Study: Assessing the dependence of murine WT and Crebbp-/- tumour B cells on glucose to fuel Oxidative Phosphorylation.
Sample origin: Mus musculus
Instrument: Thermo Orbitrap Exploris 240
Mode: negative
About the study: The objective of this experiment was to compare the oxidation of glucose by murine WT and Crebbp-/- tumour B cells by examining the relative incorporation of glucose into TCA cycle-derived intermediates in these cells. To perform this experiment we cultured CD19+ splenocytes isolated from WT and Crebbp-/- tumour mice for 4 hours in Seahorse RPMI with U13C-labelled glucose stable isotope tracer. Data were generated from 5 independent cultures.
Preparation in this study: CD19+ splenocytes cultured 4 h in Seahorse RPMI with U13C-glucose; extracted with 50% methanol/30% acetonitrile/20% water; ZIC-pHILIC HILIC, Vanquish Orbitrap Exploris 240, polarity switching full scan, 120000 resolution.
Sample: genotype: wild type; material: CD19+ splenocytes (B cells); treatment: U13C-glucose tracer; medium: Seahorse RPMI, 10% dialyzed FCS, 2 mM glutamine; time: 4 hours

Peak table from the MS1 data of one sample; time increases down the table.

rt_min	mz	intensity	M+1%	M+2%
6.82	357.197	4.8e4	-	-
6.82	166.050	4.1e4	-	-
6.84	186.089	6.9e4	-	-
6.87	165.058	1.1e5	-	-
6.87	178.072	6.2e4	-	-
6.87	491.991	5.8e4	-	-
6.87	80.012	3.6e4	-	-
6.89	378.146	6.4e4	-	-
6.89	379.138	5.8e4	-	-
6.89	168.059	3.5e4	-	-
6.89	280.903	3.4e4	-	-
6.92	421.168	1.3e5	-	-
6.92	79.957	7.4e4	-	-
6.92	366.035	6.3e4	-	-
6.92	302.055	6.0e4	-	-
6.92	220.936	5.2e4	-	-
6.92	174.962	4.0e4	-	-
6.92	284.024	3.3e4	-	-
6.92	207.050	3.3e4	-	-
6.93	74.025	1.7e5	-	-
6.93	250.037	1.6e5	-	-
6.93	410.042	7.1e4	-	-
6.93	155.947	4.7e4	-	-
6.93	399.124	4.5e4	-	-
6.93	380.186	4.1e4	-	-
6.93	265.148	3.9e4	-	-
6.95	470.009	1.1e5	30	-
6.95	381.203	9.6e4	-	-
6.95	266.038	8.1e4	-	-
6.95	313.931	7.5e4	-	-
6.95	167.054	6.0e4	-	-
6.95	222.915	5.1e4	-	-
6.96	392.159	4.6e4	-	-
6.96	527.133	4.4e4	-	-
6.96	505.151	3.9e4	-	-
6.96	182.074	3.4e4	-	-
6.98	181.072	6.5e5	6	-
6.98	217.048	3.3e5	-	-
6.98	235.954	9.5e4	-	-
6.98	219.045	9.4e4	-	-
6.98	569.968	4.0e4	-	-
6.98	196.065	3.9e4	-	-
7.00	312.011	1.1e5	-	-
7.00	310.902	8.2e4	-	-
7.00	411.090	6.9e4	-	-
7.00	166.051	6.2e4	-	-
7.00	392.032	5.8e4	-	-
7.00	351.177	4.4e4	-	-
7.00	285.045	4.0e4	-	-
7.01	206.047	5.0e5	-	-
7.01	377.142	4.9e5	-	-
7.01	355.098	2.6e5	14	-
7.01	173.957	2.3e5	-	-
7.01	343.063	2.2e5	-	-
7.01	174.955	1.4e5	-	-
7.01	290.029	1.1e5	-	-
7.01	240.022	9.6e4	-	-
7.01	298.914	9.5e4	-	-
7.01	122.968	6.6e4	-	-
7.01	288.058	6.5e4	-	-
7.01	292.891	6.2e4	-	-
7.01	194.940	5.8e4	-	-
7.01	371.966	4.1e4	-	-
7.01	203.055	3.9e4	-	-
7.01	286.014	3.4e4	-	-
7.03	168.050	3.0e5	-	-
7.03	308.058	9.5e4	-	-
7.03	95.976	7.1e4	-	-
7.03	363.023	6.0e4	-	-
7.04	116.929	2.7e5	-	-
7.04	632.256	8.7e4	-	-
7.04	395.090	5.1e4	-	-
7.04	433.100	3.4e4	-	-
7.06	272.019	1.2e5	-	-
7.06	156.943	6.1e4	-	-
7.06	166.050	5.1e4	-	-
7.06	312.972	4.4e4	-	-
7.07	154.947	4.0e5	-	-
7.07	254.015	9.1e4	-	-
7.07	339.200	5.7e4	-	-
7.07	358.880	4.3e4	-	-
7.09	305.994	8.7e4	-	-
7.12	165.019	5.0e5	10	-
7.12	195.051	1.1e5	-	-
7.12	308.099	4.0e4	-	-
7.12	211.001	3.8e4	-	-
7.14	223.050	4.9e5	-	-
7.14	329.139	6.6e4	-	-
7.15	165.058	1.0e5	-	-
7.17	292.016	3.8e5	-	-
7.17	74.025	1.7e5	-	-
7.17	303.131	6.3e4	-	-
7.18	369.993	5.6e4	-	-
7.18	310.078	5.4e4	-	-
7.18	328.925	4.7e4	-	-
7.18	288.054	4.2e4	-	-
7.18	80.917	4.0e4	-	-
7.20	167.066	1.3e5	-	-
7.20	106.041	1.0e5	-	-
7.20	629.234	6.9e4	-	-
7.20	239.115	6.1e4	-	-
7.20	307.095	5.1e4	-	-
7.20	293.016	4.3e4	-	-
7.20	366.030	3.8e4	-	-
7.20	154.062	3.6e4	-	-
7.21	209.030	2.0e5	-	-
7.21	250.064	1.1e5	-	-
7.21	423.208	8.5e4	-	-
7.21	607.252	8.2e4	-	-
7.21	179.035	4.8e4	-	-
7.21	334.136	3.9e4	-	-
7.23	124.007	6.8e5	-	-
7.23	355.182	3.8e5	10	-
7.23	367.027	2.0e5	-	-
7.23	396.164	2.0e5	9	-
7.23	149.055	6.9e4	-	-
7.23	145.030	5.5e4	-	-
7.25	185.076	4.2e5	-	-
7.25	92.035	3.9e5	-	-
7.25	74.024	2.7e5	-	-
7.25	118.041	2.1e5	-	-
7.25	105.038	2.0e5	-	-
7.25	371.160	1.7e5	-	-
7.25	289.050	1.4e5	-	-
7.25	123.048	9.1e4	-	-
7.25	136.052	4.4e4	-	-
7.25	445.005	4.0e4	-	-
7.25	135.045	3.7e4	-	-
7.25	215.129	3.6e4	-	-
7.25	323.021	3.5e4	-	-
7.25	475.133	3.5e4	-	-
7.25	283.053	3.5e4	-	-
7.25	265.002	3.4e4	-	-
7.25	87.027	3.3e4	-	-
7.26	147.030	4.3e5	-	-
7.26	305.010	7.5e4	-	-
7.26	166.057	7.2e4	-	-
7.26	303.122	5.5e4	-	-
7.26	130.023	4.3e4	-	-
7.26	94.982	3.8e4	-	-
7.26	274.177	3.5e4	-	-
7.26	297.153	3.5e4	-	-
7.28	220.050	7.3e4	-	-
7.28	353.043	4.4e4	-	-
7.28	169.051	4.4e4	-	-
7.28	78.919	3.7e4	-	-
7.29	313.051	3.2e5	-	-
7.29	546.183	1.2e5	-	-
7.29	208.017	1.0e5	-	-
7.29	543.161	4.6e4	-	-
7.31	375.950	4.4e5	15	14
7.31	482.092	2.5e5	12	17
7.31	299.969	1.4e5	-	-
7.31	671.198	8.7e4	-	-
7.31	572.080	7.4e4	-	-
7.31	577.097	6.1e4	-	-
7.31	693.180	5.8e4	-	-
7.31	221.021	5.7e4	-	-
7.31	609.102	3.6e4	-	-
7.32	607.107	2.0e5	-	-
7.32	298.972	1.4e5	24	-
7.32	479.924	1.0e5	-	-
7.32	165.058	9.5e4	-	-
7.32	310.997	7.8e4	-	-
7.32	629.089	6.2e4	-	-
7.34	460.110	1.8e5	16	12
7.34	401.946	1.7e5	18	18
7.34	273.000	1.5e5	-	-
7.34	668.030	7.2e4	-	-
7.34	312.087	6.7e4	-	-
7.34	796.213	5.6e4	-	-
7.34	808.118	5.2e4	-	-
7.34	754.104	4.1e4	-	-
7.34	357.939	3.5e4	-	-
7.34	94.993	3.3e4	-	-
7.34	195.997	3.3e4	-	-
7.35	585.125	4.6e5	-	-
7.35	710.139	3.1e5	-	-
7.35	304.980	1.2e5	-	-
7.35	587.120	9.7e4	-	-
7.35	536.997	9.4e4	-	-
7.35	419.957	9.2e4	-	-
7.35	400.950	4.0e4	-	-
7.35	153.072	3.7e4	-	-
7.37	194.906	6.4e5	-	-
7.37	272.883	1.9e5	-	-
7.37	184.062	1.6e5	-	-
7.37	147.045	3.6e4	-	-
7.38	250.021	6.6e4	-	-
7.38	341.979	5.6e4	-	-
7.38	403.556	3.4e4	-	-
7.38	413.068	3.3e4	-	-
7.40	125.011	6.0e5	-	-
7.40	125.007	2.3e5	-	-
7.40	896.078	1.5e5	35	31
7.40	772.066	6.3e4	-	-
7.40	792.118	6.0e4	57	-
7.40	298.024	3.7e4	-	-
7.41	79.957	3.6e5	-	-
7.41	835.154	2.1e5	28	30
7.41	124.010	2.0e5	15	83
7.41	811.588	1.4e5	67	-
7.41	885.087	9.6e4	62	-
7.41	165.058	8.6e4	-	-
7.41	855.623	8.5e4	-	-
7.41	874.597	8.1e4	-	-
7.41	875.595	7.7e4	-	-
7.41	773.059	7.6e4	-	-
7.41	854.625	7.3e4	64	-
7.41	648.043	6.7e4	-	-
7.41	812.090	5.7e4	-	-
7.41	647.051	5.5e4	-	-
7.41	813.088	4.8e4	-	-
7.41	123.988	3.8e4	-	-
7.41	92.022	3.8e4	-	-
7.43	73.030	5.1e5	-	-
7.43	316.034	2.0e5	-	-
7.43	374.037	1.3e5	-	-
7.43	506.218	6.5e4	-	-
7.43	378.149	4.7e4	-	-
7.43	83.232	3.9e4	-	-
7.45	130.051	3.6e5	-	-
7.45	771.063	2.8e5	-	-
7.45	124.004	2.6e5	-	-
7.45	787.027	8.4e4	-	-
7.45	396.018	7.2e4	-	-
7.45	309.088	7.1e4	-	-
7.45	300.039	7.1e4	-	-
7.45	124.012	6.8e4	-	-
7.45	662.012	6.5e4	-	-
7.45	711.142	5.6e4	-	-
7.45	165.021	5.2e4	-	-
7.45	435.929	4.7e4	-	-
7.45	124.013	4.1e4	-	-
7.46	521.033	4.8e5	10	20
7.46	98.025	4.2e5	-	-
7.46	646.048	3.1e5	-	-
7.46	125.004	1.1e5	-	-
7.46	586.128	8.4e4	-	-
7.46	191.035	7.6e4	-	-
7.46	250.021	4.7e4	-	-
7.46	189.140	3.4e4	-	-
7.48	175.025	3.8e5	7	-
7.48	411.984	1.8e5	-	-
7.48	492.042	1.5e5	-	-
7.48	414.065	1.1e5	-	-
7.48	857.137	8.0e4	-	-
7.48	174.017	7.4e4	-	-
7.48	712.135	5.7e4	-	-
7.48	793.045	5.5e4	-	-
7.48	431.091	3.7e4	-	-
7.49	379.145	1.6e5	-	-
7.49	543.015	1.3e5	-	-
7.49	558.979	5.9e4	-	-
7.49	240.143	4.2e4	-	-
7.49	609.102	3.9e4	-	-
7.51	418.001	1.8e5	-	-
7.51	318.096	1.6e5	-	-
7.51	732.122	1.1e5	29	-
7.51	171.006	1.0e5	-	-
7.51	381.110	8.2e4	-	-
7.51	91.050	6.5e4	-	-
7.51	754.104	5.6e4	-	-
7.51	451.976	4.7e4	-	-
7.51	316.135	4.2e4	-	-
7.51	286.010	3.9e4	-	-
7.51	168.949	3.8e4	-	-
7.51	505.106	3.5e4	-	-
7.52	221.053	5.6e5	-	-
7.52	223.050	1.9e5	-	-
7.52	248.072	1.7e5	-	-
7.52	336.099	1.5e5	18	-
7.52	286.978	1.1e5	-	-
7.52	310.997	9.2e4	-	-
7.52	608.109	3.9e4	-	-
7.52	564.997	3.8e4	-	-
7.52	284.053	3.7e4	-	-
7.52	217.066	3.4e4	-	-
7.54	482.092	2.7e5	10	14
7.54	164.000	1.5e5	-	-
7.54	337.091	1.4e5	-	-
7.54	388.068	9.8e4	-	-
7.54	165.058	9.5e4	-	-
7.54	671.198	7.4e4	-	-
7.54	629.089	6.9e4	-	-
7.54	453.927	4.1e4	-	-
7.54	623.071	3.8e4	-	-
7.54	457.993	3.5e4	-	-
7.54	445.005	3.4e4	-	-
7.55	88.040	2.1e5	-	-
7.55	185.076	2.0e5	-	-
7.55	208.017	9.2e4	-	-
7.55	371.160	7.8e4	-	-
7.55	130.062	6.2e4	-	-
7.55	221.021	5.8e4	-	-
7.55	543.161	5.3e4	-	-
7.55	366.030	4.0e4	-	-
7.55	460.048	3.9e4	-	-
7.55	213.113	3.4e4	-	-
7.57	546.183	1.0e5	-	-
7.57	277.059	7.0e4	-	-
7.57	341.150	6.7e4	-	-
7.57	693.180	5.5e4	-	-
7.57	243.966	3.4e4	-	-
7.59	313.051	3.1e5	10	12
7.59	355.182	1.1e5	-	-
7.59	197.975	9.0e4	-	-
7.59	396.164	8.2e4	-	-
7.60	375.950	3.6e5	15	-
7.60	237.968	3.8e4	-	-
7.62	201.071	6.4e4	-	-
7.62	229.972	5.4e4	-	-
7.62	269.964	4.3e4	-	-
7.62	568.165	3.5e4	-	-
7.62	166.059	3.4e4	-	-
7.62	524.139	3.4e4	-	-
7.62	250.064	3.3e4	-	-
7.63	164.035	4.7e4	-	-
7.63	167.054	3.4e4	-	-
7.63	181.062	3.3e4	-	-
7.65	377.142	2.2e5	-	-
7.65	165.058	9.0e4	-	-
7.65	353.043	6.3e4	-	-
7.65	421.168	5.2e4	-	-
7.65	288.058	3.7e4	-	-
7.66	355.098	1.2e5	-	-
7.66	154.062	1.0e5	-	-
7.66	162.960	4.1e4	-	-
7.66	419.015	3.4e4	-	-
7.68	276.932	1.1e5	-	-
7.68	305.994	9.0e4	-	-
7.68	272.019	8.8e4	-	-
7.68	156.943	8.3e4	-	-
7.68	122.968	6.7e4	-	-
7.68	233.924	6.5e4	-	-
7.68	234.921	4.4e4	-	-
7.68	292.016	3.4e4	-	-
7.69	135.093	6.4e5	-	-
7.69	145.062	4.9e5	-	-
7.69	173.958	2.1e5	14	-
7.69	250.037	1.2e5	-	-
7.69	198.954	1.1e5	-	-
7.69	108.012	7.7e4	-	-
7.69	312.011	7.0e4	-	-
7.69	297.056	4.5e4	-	-
7.71	154.947	4.2e5	-	-
7.71	206.047	3.4e5	6	-
7.71	174.955	1.5e5	-	-
7.71	281.978	1.3e5	-	-
7.71	343.063	1.2e5	-	-
7.71	336.898	9.5e4	-	-
7.71	240.022	8.5e4	-	-
7.71	266.038	8.2e4	-	-
7.71	258.921	7.6e4	-	-
7.71	222.915	6.5e4	-	-
7.71	298.914	6.3e4	-	-
7.71	290.029	6.3e4	-	-
7.71	155.947	4.4e4	-	-
7.71	167.054	4.4e4	-	-
7.71	166.051	4.3e4	-	-
7.71	319.100	4.2e4	-	-
7.71	220.936	3.9e4	-	-
7.71	410.042	3.7e4	-	-
7.73	232.925	3.8e5	-	-
7.73	470.009	5.6e4	-	-
7.73	250.948	3.4e4	-	-
7.74	331.145	1.1e5	-	-
7.74	313.931	8.2e4	-	-
7.74	94.982	5.7e4	-	-
7.76	168.050	2.0e5	-	-
7.76	292.059	1.5e5	-	-
7.76	356.087	9.3e4	-	-
7.76	503.146	6.2e4	-	-
7.77	241.012	7.7e4	-	-
7.77	273.008	6.3e4	-	-
7.77	306.984	4.9e4	-	-
7.77	335.109	4.4e4	-	-
7.77	434.089	4.0e4	-	-
7.79	239.140	2.6e5	-	-
7.79	397.004	1.7e5	-	-
7.79	378.994	5.5e4	-	-
7.79	444.199	5.1e4	-	-
7.79	394.097	4.6e4	-	-
7.79	229.044	4.3e4	-	-
7.79	341.009	4.2e4	-	-
7.79	426.972	3.4e4	-	-
7.79	262.145	3.3e4	-	-
7.80	207.036	1.8e5	-	-
7.80	481.164	7.6e4	-	-
7.80	106.041	6.5e4	-	-
7.80	351.060	5.9e4	-	-
7.80	230.039	4.6e4	-	-
7.80	146.059	4.6e4	-	-
7.80	589.220	3.5e4	-	-
7.80	692.252	3.4e4	-	-
7.82	167.044	6.9e5	-	-
7.82	334.105	3.0e5	-	-
7.82	201.019	2.2e5	-	-
7.82	127.051	1.9e5	-	-
7.82	524.201	1.8e5	20	-
